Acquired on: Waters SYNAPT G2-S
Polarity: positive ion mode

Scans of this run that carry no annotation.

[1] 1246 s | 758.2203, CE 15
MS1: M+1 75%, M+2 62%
strong (>30%): 281.0510 341.0179
medium (5-30%): 147.0656 207.0309 221.0854 266.9955 282.0503 283.0522 324.9875 326.9645 342.0183 355.0677 415.0402 416.0352 429.0834 429.0935 503.1071 758.2213

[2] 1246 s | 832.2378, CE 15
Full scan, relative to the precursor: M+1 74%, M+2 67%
strong (>30%): 147.0652 221.0852 266.9996 281.0509 341.0187 355.0626 355.0721 356.0692 357.0639
medium (5-30%): 149.0446 207.0296 207.0360 282.0529 326.9637 342.0182 343.0160 400.9843 832.2371

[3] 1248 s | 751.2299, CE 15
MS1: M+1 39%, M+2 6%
strong (>30%): 176.8761 218.1396 236.1511 307.9983 313.2771 474.3683 547.4075 549.3770 578.5114 751.2343
medium (5-30%): 144.9255 210.1488 269.2540 466.1696 496.2739 541.4520 595.3209 734.7371

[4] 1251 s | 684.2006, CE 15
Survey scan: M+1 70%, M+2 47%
strong (>30%): 341.0165 342.0185 355.0680 429.0884
medium (5-30%): 147.0668 207.0300 207.0361 208.0312 221.0842 266.9987 281.0473 281.0530 324.9860 343.0148 356.0696 400.9836 430.0938 684.2020

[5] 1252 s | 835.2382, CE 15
strong (>30%): 147.0654 221.0865 222.0843 281.0513 282.0486 283.0470 355.0694 356.0660 357.0686
medium (5-30%): 112.8991 149.0438 207.0336 267.0007 283.0563 341.0185 356.0782 358.0698 808.5920

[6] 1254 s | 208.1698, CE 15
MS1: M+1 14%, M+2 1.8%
strong (>30%): 178.1215 192.1385 193.1459 208.1696
medium (5-30%): 162.0911 163.0970 176.1075 177.1143 178.1275
weak (<5%): 136.0765 151.0980 163.1013 165.1115 179.1276 194.1438

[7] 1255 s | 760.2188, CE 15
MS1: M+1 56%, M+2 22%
strong (>30%): 147.0665 207.0325 221.0832 281.0503 281.0568 282.0555 283.0555 341.0128 341.0201 342.0181 760.2150
medium (5-30%): 222.0831 282.0453 283.0441 343.0128 355.0709 356.0728 431.0853

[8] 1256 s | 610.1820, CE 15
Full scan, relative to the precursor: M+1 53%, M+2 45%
strong (>30%): 266.9987 281.0510 355.0696 400.9858
medium (5-30%): 147.0665 221.0825 221.0876 222.0872 250.9711 268.0008 326.9666 356.0693 357.0665 357.0736 384.9536 415.0363
weak (<5%): 269.0026 402.9754

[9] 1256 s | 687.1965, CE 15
strong (>30%): 222.0873 223.0811 268.9948 283.0464 342.0143 343.0160 430.0882 431.0877
medium (5-30%): 147.0667 207.0316 208.0343 209.0298 267.0043 341.0123 341.0202 355.0669 357.0623 429.0851

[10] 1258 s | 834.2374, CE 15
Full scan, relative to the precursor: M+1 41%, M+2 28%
strong (>30%): 221.0834 281.0498 282.0488 355.0685 356.0691 357.0677
medium (5-30%): 207.0328 221.0906 222.0853 266.9963 267.0026 282.0579 283.0490 341.0121 341.0205 401.9857 415.0365 834.2360

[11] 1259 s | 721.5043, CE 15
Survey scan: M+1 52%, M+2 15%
strong (>30%): 112.8949 144.9281 176.8733 178.8730 242.0952 255.9072 263.2809 327.0846 353.8896 355.0663 377.9767 396.3455 409.2187 437.3044 564.3823 613.3646 618.6266 665.2923

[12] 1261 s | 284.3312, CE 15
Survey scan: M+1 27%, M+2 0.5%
strong (>30%): 284.3307
medium (5-30%): 187.0883
weak (<5%): 156.1683 160.1089 167.0781 169.0701 203.9370 213.1402 224.2124 226.1145 248.9832 249.9903 251.9675 262.9607 265.0183 268.3037 268.9942 269.9755

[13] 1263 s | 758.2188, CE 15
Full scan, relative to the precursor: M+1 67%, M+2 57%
strong (>30%): 221.0846 281.0504 341.0169
medium (5-30%): 147.0658 207.0317 208.0336 267.0001 282.0513 282.0576 283.0503 326.9659 342.0194 343.0137 355.0697 415.0327 429.0884 503.1061 758.2258

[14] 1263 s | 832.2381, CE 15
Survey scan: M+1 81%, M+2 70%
strong (>30%): 147.0660 221.0851 266.9980 281.0503 341.0193 355.0686
medium (5-30%): 207.0354 282.0526 283.0505 326.9654 356.0672 356.0764 357.0626 357.0709 400.9842 415.0354 429.0790 832.2405

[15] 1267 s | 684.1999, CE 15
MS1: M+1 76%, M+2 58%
strong (>30%): 221.0845 266.9982 341.0177 355.0688 429.0872
medium (5-30%): 147.0657 207.0333 281.0496 281.0564 324.9865 342.0096 342.0194 343.0171 356.0674 357.0660 400.9834 430.0911 684.1990

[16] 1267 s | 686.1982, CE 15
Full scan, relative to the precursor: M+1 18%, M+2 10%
strong (>30%): 147.0685 207.0322 221.0844 341.0169 342.0181 343.0161 355.0685 356.0680 357.0654 431.0837
medium (5-30%): 208.0350 222.0872 223.0831 266.9957 281.0529 342.0276 344.0128 430.0852

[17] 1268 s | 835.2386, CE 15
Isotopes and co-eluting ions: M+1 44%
strong (>30%): 221.0851 222.0819 268.9951 281.0487 282.0515 355.0709 356.0641 356.0750 357.0674
medium (5-30%): 147.0698 207.0318 221.0790 223.0797 267.0000 283.0463 341.0096 417.0338 808.5735

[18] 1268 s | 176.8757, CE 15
strong (>30%): 103.8554
medium (5-30%): 110.0763 115.9727 165.1371 174.0768
weak (<5%): 103.8969 125.0181 133.0796 135.0143 148.0718 151.0846 162.0928

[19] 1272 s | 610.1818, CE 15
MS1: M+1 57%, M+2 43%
strong (>30%): 221.0842 266.9981 281.0509 355.0685 356.0693
medium (5-30%): 147.0668 207.0328 267.9991 268.9956 282.0517 283.0479 326.9660 357.0660 357.0779 384.9496 400.9854 401.9823
weak (<5%): 269.0029

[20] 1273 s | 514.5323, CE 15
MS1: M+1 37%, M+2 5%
strong (>30%): 422.4731 514.5297
medium (5-30%): 240.2679 240.2724 422.4636 423.4687
weak (<5%): 105.0736 112.8948 172.8521 176.8801 241.2677 250.8143 268.3008 325.2147 388.2565 423.4591 423.4789 454.2187

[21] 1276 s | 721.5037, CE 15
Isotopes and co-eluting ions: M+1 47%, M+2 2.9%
strong (>30%): 112.8964 709.8940 721.4967
medium (5-30%): 176.8746 214.8422 217.1972 234.2357 247.1555 264.2715 314.7941 318.1228 432.1176 454.3562 481.1564 481.4255 500.1666 535.1279 551.4972

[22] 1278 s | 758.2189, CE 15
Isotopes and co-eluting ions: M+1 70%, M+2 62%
strong (>30%): 281.0508 341.0191
medium (5-30%): 147.0663 207.0315 221.0845 266.9989 282.0497 283.0474 324.9866 326.9598 326.9703 327.9676 341.0132 342.0154 343.0146 355.0687 415.0339 429.0851

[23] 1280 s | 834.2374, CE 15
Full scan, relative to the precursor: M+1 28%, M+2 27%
strong (>30%): 221.0852 281.0517 282.0534 355.0698 356.0688 357.0690
medium (5-30%): 147.0668 207.0306 222.0836 267.0006 283.0467 283.0552 326.9628 341.0186 343.0164 429.0892 563.4998 834.2314

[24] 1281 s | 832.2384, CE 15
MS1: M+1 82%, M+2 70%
strong (>30%): 221.0842 281.0500 355.0697 356.0702
medium (5-30%): 147.0655 222.0842 266.9990 282.0503 326.9673 341.0096 341.0164 342.0193 357.0667 400.9874 415.0351 429.0882 832.2273 832.2435

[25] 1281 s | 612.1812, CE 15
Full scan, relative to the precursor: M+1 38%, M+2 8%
strong (>30%): 147.0645 221.0835 222.0858 266.9998 267.9980 268.9938 281.0500 283.0497 355.0683 356.0708 357.0688 358.0683 402.9796
medium (5-30%): 148.0662 223.0810 282.0587 283.0429 400.9812

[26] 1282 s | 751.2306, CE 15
strong (>30%): 112.8932 177.0625 178.8714 198.0915 222.1064 227.1971 287.7949 356.6790 370.6646 470.7025 512.6783 688.5781 688.8478 695.5905 703.7670 707.4708 726.6658 751.2338

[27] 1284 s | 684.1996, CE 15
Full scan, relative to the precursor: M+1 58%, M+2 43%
strong (>30%): 207.0320 221.0832 341.0168 342.0179 355.0685 429.0887
medium (5-30%): 147.0658 222.0841 266.9996 281.0501 324.9814 343.0126 343.0208 356.0679 400.9771 430.0866 431.0868 684.1937

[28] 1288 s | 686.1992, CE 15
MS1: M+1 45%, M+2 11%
strong (>30%): 207.0323 221.0844 222.0847 266.9980 341.0146 341.0226 342.0162 343.0160 355.0674 430.0901
medium (5-30%): 147.0632 147.0686 223.0841 267.9997 344.0142 357.0717 429.0848 431.0851

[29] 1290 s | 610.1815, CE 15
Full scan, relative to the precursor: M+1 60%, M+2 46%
strong (>30%): 221.0847 266.9965 267.0027 281.0511 355.0692
medium (5-30%): 147.0670 222.0904 267.9945 268.0008 268.9958 282.0527 326.9657 356.0658 356.0779 357.0677 400.9861 402.9824 415.0361

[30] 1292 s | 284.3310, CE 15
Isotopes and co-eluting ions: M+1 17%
strong (>30%): 284.3311
weak (<5%): 136.1121 159.0797 160.0421 170.0764 190.1457 206.8615 209.1236 222.9372 224.0840 235.2201 239.0962 256.8919 257.1708 258.1334 266.0161 269.0030 272.1586

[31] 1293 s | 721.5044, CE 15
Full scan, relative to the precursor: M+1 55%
strong (>30%): 112.8963 176.8735 179.9699 339.3283 340.2583 364.7762 467.3683 481.2907 496.1178 536.3535 598.2675
medium (5-30%): 245.9645 248.7832 325.2728 338.6857 421.2246 467.3872 546.6141

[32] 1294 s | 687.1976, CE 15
strong (>30%): 147.0692 149.0469 207.0296 207.0364 221.0847 223.0809 283.0512 341.0212 342.0155 343.0137 343.0223 344.0195 357.0688 430.0876 431.0810 431.0918 432.0911 687.1943

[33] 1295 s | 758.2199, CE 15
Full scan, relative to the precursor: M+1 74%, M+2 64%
strong (>30%): 281.0513 341.0167
medium (5-30%): 147.0666 207.0310 221.0840 247.7811 266.9995 282.0514 283.0494 326.9618 326.9701 342.0154 343.0147 355.0686 415.0384 429.0892 430.0869 503.1079

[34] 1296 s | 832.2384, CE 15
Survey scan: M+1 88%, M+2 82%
strong (>30%): 221.0844 266.9982 281.0508 341.0188 355.0695 356.0702
medium (5-30%): 147.0663 207.0334 268.0006 282.0525 326.9647 357.0678 400.9798 415.0397 429.0905 430.0850 503.1098 832.2396

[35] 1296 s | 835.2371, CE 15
strong (>30%): 221.0840 222.0834 266.9984 281.0465 282.0526 283.0500 355.0666 355.0740 356.0659 356.0767 357.0694
medium (5-30%): 223.0822 268.9970 281.0528 283.0403 342.0189 357.0604 835.2396

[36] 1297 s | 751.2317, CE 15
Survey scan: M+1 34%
strong (>30%): 114.8942 147.1211 236.1457 394.6567 439.2011 474.3736 582.4961 615.1408 652.5178 675.1641 733.4801 742.1523
medium (5-30%): 236.1504 320.3283 535.0989 618.6139 724.3477 726.5786

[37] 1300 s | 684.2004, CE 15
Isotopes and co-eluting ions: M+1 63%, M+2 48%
strong (>30%): 207.0325 221.0840 266.9986 341.0176 355.0689
medium (5-30%): 147.0665 222.0872 268.0019 281.0512 324.9872 325.9858 342.0187 343.0161 400.9855 429.0839 429.0920 430.0863 431.0837

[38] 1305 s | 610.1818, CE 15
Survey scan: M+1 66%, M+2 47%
strong (>30%): 147.0656 221.0854 266.9987 281.0508 355.0699 356.0715 400.9866
medium (5-30%): 222.0850 250.9703 265.0229 267.9983 268.9905 282.0467 282.0561 326.9656 357.0676 402.9844 610.1855

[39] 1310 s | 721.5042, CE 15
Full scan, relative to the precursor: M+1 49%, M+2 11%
strong (>30%): 175.1084 721.4984
medium (5-30%): 112.8960 149.0986 176.8770 179.1479 224.0847 242.1745 298.1984 365.7122 408.2722 451.8788 472.5752 537.4919 608.7811 618.4315 646.6438 708.9019

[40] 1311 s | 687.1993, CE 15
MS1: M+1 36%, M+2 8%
strong (>30%): 147.0658 221.0840 267.9981 268.9984 341.0166 342.0187 343.0193 344.0192 357.0655 402.9776 431.0859
medium (5-30%): 207.0336 222.0870 223.0788 283.0477 355.0711 429.0838 432.0822

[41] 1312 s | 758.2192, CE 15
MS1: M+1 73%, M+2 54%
strong (>30%): 281.0514 341.0169
medium (5-30%): 147.0660 149.0458 207.0329 221.0851 266.9995 282.0527 283.0467 326.9666 342.0172 343.0182 355.0681 415.0406 429.0833 429.0922 503.1046 758.2186

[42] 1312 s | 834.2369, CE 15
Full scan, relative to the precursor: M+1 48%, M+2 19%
strong (>30%): 207.0327 221.0850 266.9977 281.0494 283.0482 341.0181 355.0693 356.0685 357.0673
medium (5-30%): 221.0798 222.0862 223.0806 268.0015 282.0498 326.9630 344.0140 357.0743 834.2443

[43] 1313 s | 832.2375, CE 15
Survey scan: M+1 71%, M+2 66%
strong (>30%): 221.0839 266.9981 281.0507 355.0679
medium (5-30%): 147.0675 207.0317 222.0867 268.0013 282.0510 299.0599 326.9646 341.0149 341.0233 342.0156 356.0727 357.0674 400.9857 429.0883

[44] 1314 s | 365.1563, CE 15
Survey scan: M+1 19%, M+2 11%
strong (>30%): 128.0616 143.0826 251.0991 254.2526 262.2208 296.9228 307.2707 324.1427 324.9741 324.9893 326.9711 330.1510 365.1569
medium (5-30%): 175.1077 177.1041 313.0911 326.9615 336.2110

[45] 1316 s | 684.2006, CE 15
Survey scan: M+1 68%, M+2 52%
strong (>30%): 207.0331 221.0853 341.0163 342.0181 355.0689 429.0872
medium (5-30%): 147.0669 208.0335 222.0849 266.9990 281.0506 282.0516 324.9861 343.0151 356.0683 430.0842 430.0937 431.0887

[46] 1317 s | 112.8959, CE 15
strong (>30%): 113.1516

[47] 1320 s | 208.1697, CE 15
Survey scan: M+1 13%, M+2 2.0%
strong (>30%): 178.1227 192.1394 193.1448 208.1695
medium (5-30%): 136.0734 162.0917 163.0988 165.1168 176.1076 177.1163 179.1278 193.1506
weak (<5%): 148.0750 150.0936 172.9423 194.1490

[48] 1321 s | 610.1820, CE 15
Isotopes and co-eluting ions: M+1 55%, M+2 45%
strong (>30%): 221.0846 266.9982 281.0507 355.0693
medium (5-30%): 147.0666 149.0428 207.0341 222.0855 250.9659 265.0201 268.0001 268.9991 282.0509 326.9654 356.0672 356.0760 357.0633 400.9825

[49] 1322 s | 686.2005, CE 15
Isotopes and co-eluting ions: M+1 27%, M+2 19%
strong (>30%): 147.0671 207.0329 221.0830 266.9999 341.0186 342.0172 343.0097 430.0893
medium (5-30%): 208.0368 222.0843 223.0825 281.0545 343.0189 356.0713 357.0706 431.0788 431.0905 432.0840

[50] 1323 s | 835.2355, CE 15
strong (>30%): 128.9498 147.0660 221.0828 281.0474 281.0533 283.0500 355.0696 356.0692 357.0690 835.2407
medium (5-30%): 222.0807 222.0868 223.0768 267.0045 267.9985 282.0500 342.0208 343.0158

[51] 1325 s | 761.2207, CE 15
strong (>30%): 147.0642 207.0318 209.0325 221.0863 281.0453 281.0544 282.0471 283.0511 342.0166 343.0158 431.0837
medium (5-30%): 148.0709 223.0836 282.0544 341.0175 355.0687 504.1039 761.2130

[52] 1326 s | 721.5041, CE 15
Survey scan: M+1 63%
strong (>30%): 110.9939 163.8053 176.8763 227.2032 228.9893 609.5535 688.3566 721.4995
medium (5-30%): 110.8562 112.8984 207.0303 232.0634 304.7352 357.0911 445.8308 450.7271 496.2777 695.2996

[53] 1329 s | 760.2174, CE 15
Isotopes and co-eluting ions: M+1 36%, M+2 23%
strong (>30%): 147.0657 281.0512 282.0517 283.0458
medium (5-30%): 148.0674 207.0330 221.0833 266.9980 283.0544 341.0178 342.0173 343.0165 355.0694 415.0377 416.0387 417.0326 431.0884 760.2148

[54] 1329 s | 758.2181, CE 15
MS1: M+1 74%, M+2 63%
strong (>30%): 221.0846 281.0505 341.0175
medium (5-30%): 147.0652 207.0315 222.0869 282.0497 283.0490 324.9872 326.9651 342.0193 343.0142 355.0679 415.0341 429.0902 430.0904 503.1034 758.2200

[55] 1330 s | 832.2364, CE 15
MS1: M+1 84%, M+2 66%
strong (>30%): 221.0836 281.0511 355.0696 356.0687
medium (5-30%): 147.0657 207.0322 222.0864 223.0787 267.0004 267.9980 282.0475 282.0539 283.0453 326.9613 341.0176 357.0666 415.0412 429.0875

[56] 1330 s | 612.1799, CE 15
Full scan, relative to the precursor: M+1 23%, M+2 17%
strong (>30%): 147.0653 221.0851 266.9965 267.9972 283.0485 355.0690 356.0710 357.0694 464.3539
medium (5-30%): 141.9319 221.0904 222.0845 223.0847 281.0472 281.0540 282.0517 356.0809 402.9759

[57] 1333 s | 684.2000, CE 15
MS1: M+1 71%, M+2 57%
strong (>30%): 207.0325 221.0846 341.0168 342.0181 355.0680
medium (5-30%): 147.0651 266.9981 281.0514 324.9851 325.9848 343.0127 356.0688 357.0675 429.0826 429.0924 430.0887 431.0857 684.2099

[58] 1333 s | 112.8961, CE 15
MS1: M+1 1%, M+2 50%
strong (>30%): 112.0406

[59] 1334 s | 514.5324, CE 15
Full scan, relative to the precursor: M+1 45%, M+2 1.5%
strong (>30%): 422.4696 514.5305
medium (5-30%): 112.8966 240.2661 240.2736 241.2758 318.3154 423.4751 424.4774
weak (<5%): 134.0958 145.1039 176.8760 226.2501 264.2651 341.3070 422.7195 425.1915 470.3074

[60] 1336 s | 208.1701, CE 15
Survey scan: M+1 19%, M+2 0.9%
strong (>30%): 192.1378 193.1461 208.1687
medium (5-30%): 162.0908 165.1144 176.1070 177.1156 178.1197 178.1245 194.1444
weak (<5%): 122.0965 153.1007 163.0941 163.1021 176.1118 177.1090 179.1255 194.1515

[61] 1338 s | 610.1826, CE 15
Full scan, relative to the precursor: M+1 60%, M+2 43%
strong (>30%): 221.0820 221.0875 266.9987 281.0507 355.0701 356.0694 400.9853
medium (5-30%): 147.0678 149.0462 222.0878 267.9973 268.9952 283.0501 283.2602 326.9644 357.0635 401.9866 415.0378

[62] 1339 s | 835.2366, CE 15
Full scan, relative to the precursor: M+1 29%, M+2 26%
strong (>30%): 147.0678 207.0348 221.0835 281.0522 283.0493 343.0129 355.0679 356.0695 357.0629 357.0708
medium (5-30%): 222.0833 222.0904 268.9951 282.0477 284.0467 326.9628 341.0202 835.2383

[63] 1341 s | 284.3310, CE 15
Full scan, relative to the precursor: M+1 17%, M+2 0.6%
strong (>30%): 284.3310
weak (<5%): 114.0932 133.0759 134.0414 135.1175 154.0806 160.0725 161.0566 180.9585 184.0899 185.0749 205.2313 208.1416 223.9443 233.0264 246.7714 251.9646 270.9098

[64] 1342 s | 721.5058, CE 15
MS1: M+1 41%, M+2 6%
strong (>30%): 176.8831 396.7658 476.1595 608.2314 694.4406 721.4999
medium (5-30%): 157.0817 176.8767 266.1744 323.8797 392.3437 429.2548 502.3394 536.2360 551.5054 564.7125 676.2519 694.6045

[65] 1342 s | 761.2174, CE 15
strong (>30%): 147.0661 281.0515 282.0528 283.0493 342.0193 343.0188
medium (5-30%): 207.0317 221.0855 247.2435 266.9992 284.0449 284.0502 328.9612 328.9702 341.0189 343.0095 431.0895 761.2244

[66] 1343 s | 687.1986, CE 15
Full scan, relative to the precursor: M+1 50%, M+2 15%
strong (>30%): 147.0657 207.0340 208.0338 223.0812 341.0198 343.0139 431.0875 432.0852
medium (5-30%): 221.0828 222.0841 268.9957 342.0142 342.0246 344.0174 355.0683 356.0686 357.0702 430.0855

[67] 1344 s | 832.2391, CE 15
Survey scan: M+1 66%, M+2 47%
strong (>30%): 221.0849 266.9984 281.0516 355.0692 356.0700
medium (5-30%): 147.0636 147.0677 207.0320 222.0856 267.9972 282.0465 282.0559 326.9652 341.0176 357.0685 400.9841 415.0371 832.2391

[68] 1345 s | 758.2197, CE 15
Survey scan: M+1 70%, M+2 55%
strong (>30%): 221.0847 281.0506 341.0174
medium (5-30%): 147.0654 207.0325 266.9990 282.0524 283.0492 326.9644 342.0114 342.0199 343.0174 355.0698 415.0375 416.0378 430.0898 503.1059 758.2172

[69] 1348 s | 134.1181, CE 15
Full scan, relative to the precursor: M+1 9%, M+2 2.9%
strong (>30%): 122.0761 134.1168

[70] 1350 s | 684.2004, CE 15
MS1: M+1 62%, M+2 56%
strong (>30%): 207.0316 221.0840 266.9989 341.0177 342.0171 355.0704 429.0884
medium (5-30%): 147.0652 267.9974 281.0512 343.0198 346.7350 355.0617 357.0681 400.9799 430.0877 431.0847 684.2064

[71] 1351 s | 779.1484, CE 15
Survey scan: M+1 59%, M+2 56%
strong (>30%): 779.1386 779.1543
medium (5-30%): 112.8913 114.8937 160.8985 175.1464 356.2407 357.0661 373.0975 421.3689 457.1362 492.4495 496.1469 501.9275 507.4461 509.4576 531.1856 542.7621

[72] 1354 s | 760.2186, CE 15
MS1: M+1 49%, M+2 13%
strong (>30%): 147.0652 281.0514 282.0516 283.0497 341.0173
medium (5-30%): 104.0678 207.0340 221.0844 266.9956 268.0013 284.0428 326.9641 342.0142 342.0247 343.0155 355.0713 416.0355 505.1101

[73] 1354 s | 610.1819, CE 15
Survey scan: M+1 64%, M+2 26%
strong (>30%): 221.0840 266.9998 281.0514 355.0689 356.0692
medium (5-30%): 147.0655 149.0439 265.0179 267.9908 267.9990 268.9958 282.0503 283.0470 326.9612 357.0653 357.0771 400.9852 610.1805

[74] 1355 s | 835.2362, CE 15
strong (>30%): 147.0664 221.0849 223.0815 266.9998 267.9998 281.0528 282.0501 283.0488 355.0694 356.0641 356.0714 357.0682 358.0693
medium (5-30%): 207.0288 222.0826 342.0128 343.0182 359.0683
